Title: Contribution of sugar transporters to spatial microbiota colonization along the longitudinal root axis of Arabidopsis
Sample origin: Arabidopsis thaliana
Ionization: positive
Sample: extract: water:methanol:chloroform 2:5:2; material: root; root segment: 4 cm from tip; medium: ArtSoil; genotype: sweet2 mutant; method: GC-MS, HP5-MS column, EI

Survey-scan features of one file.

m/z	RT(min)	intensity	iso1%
341.0	23.71	1.4e4	32
369.1	23.71	8.0e3	-
401.0	23.71	5.3e3	30
339.0	23.71	2.2e3	-
145.0	23.71	2.2e3	-
371.1	23.71	2.1e3	32
403.0	23.71	2.1e3	-
503.1	23.71	1.0e4	53
104.0	23.92	2.7e3	-
111.1	23.92	1.8e4	12
148.1	23.92	1.5e4	-
259.2	23.92	9.5e3	24
158.1	23.92	8.7e3	-
185.1	23.92	8.6e3	-
144.1	23.92	8.4e3	-
136.1	23.92	6.7e3	-
205.1	23.92	5.2e3	-
216.2	23.92	3.8e3	-
142.0	23.92	3.5e3	-
153.1	23.92	2.6e3	-
315.1	23.92	2.6e3	-
68.0	23.92	2.1e3	-
91.1	23.92	1.9e4	-
203.1	23.92	1.7e4	25
97.1	23.92	1.6e4	12
146.1	23.92	1.5e4	-
177.1	23.92	1.5e4	22
83.1	23.92	1.4e4	-
117.1	23.92	1.4e4	-
155.1	23.92	1.4e4	-
215.2	23.92	1.4e4	-
189.1	23.92	1.4e4	-
134.1	23.92	1.2e4	-
329.3	23.92	1.1e4	30
201.1	23.92	1.1e4	-
137.1	23.92	1.0e4	-
199.1	23.92	1.0e4	-
132.1	23.92	9.5e3	-
171.1	23.92	9.2e3	-
162.1	23.92	8.9e3	-
229.2	23.92	8.7e3	26
247.2	23.92	8.6e3	-
122.1	23.92	8.6e3	-
108.1	23.92	8.6e3	-
245.2	23.92	8.6e3	-
99.1	23.92	8.4e3	14
106.1	23.92	8.2e3	-
174.1	23.92	7.9e3	-
187.1	23.92	7.9e3	-
151.1	23.92	7.4e3	-
283.1	23.92	7.3e3	31
273.2	23.92	7.2e3	-
368.3	23.92	6.7e3	35
227.1	23.92	6.5e3	-
287.2	23.92	6.4e3	-
221.1	23.92	6.4e3	-
228.2	23.92	6.4e3	-
94.1	23.92	6.0e3	-
274.2	23.92	5.9e3	-
110.1	23.92	5.8e3	-
231.2	23.92	5.7e3	-
241.2	23.92	5.5e3	-
235.2	23.92	5.5e3	23
156.0	23.92	5.1e3	-
92.1	23.92	4.9e3	-
172.1	23.92	4.9e3	-
195.0	23.92	4.7e3	-
234.2	23.92	4.6e3	-
181.1	23.92	4.5e3	-
233.2	23.92	4.3e3	-
116.0	23.92	4.3e3	-
141.1	23.92	4.2e3	-
186.1	23.92	3.6e3	-
484.4	23.92	3.5e3	-
101.0	23.92	3.5e3	-
190.1	23.92	3.4e3	-
182.1	23.92	3.3e3	-
342.1	23.92	3.2e3	-
176.1	23.92	3.2e3	-
89.0	23.92	2.9e3	-
345.2	23.92	2.9e3	-
211.1	23.92	2.8e3	-
243.1	23.92	2.7e3	-
242.1	23.92	2.6e3	-
84.1	23.92	2.4e3	-
194.0	23.92	2.3e3	-
485.4	23.92	2.2e3	-
126.0	23.92	2.2e3	-
170.1	23.92	2.2e3	-
61.0	23.92	2.1e3	-
471.4	23.93	1.9e4	40
173.1	23.93	1.9e4	-
123.1	23.93	1.6e4	-
175.1	23.93	1.4e4	-
67.1	23.93	1.3e4	-
157.1	23.93	1.2e4	-
355.3	23.93	1.1e4	-
303.3	23.93	1.1e4	31
125.1	23.93	9.5e3	-
261.2	23.93	9.1e3	28
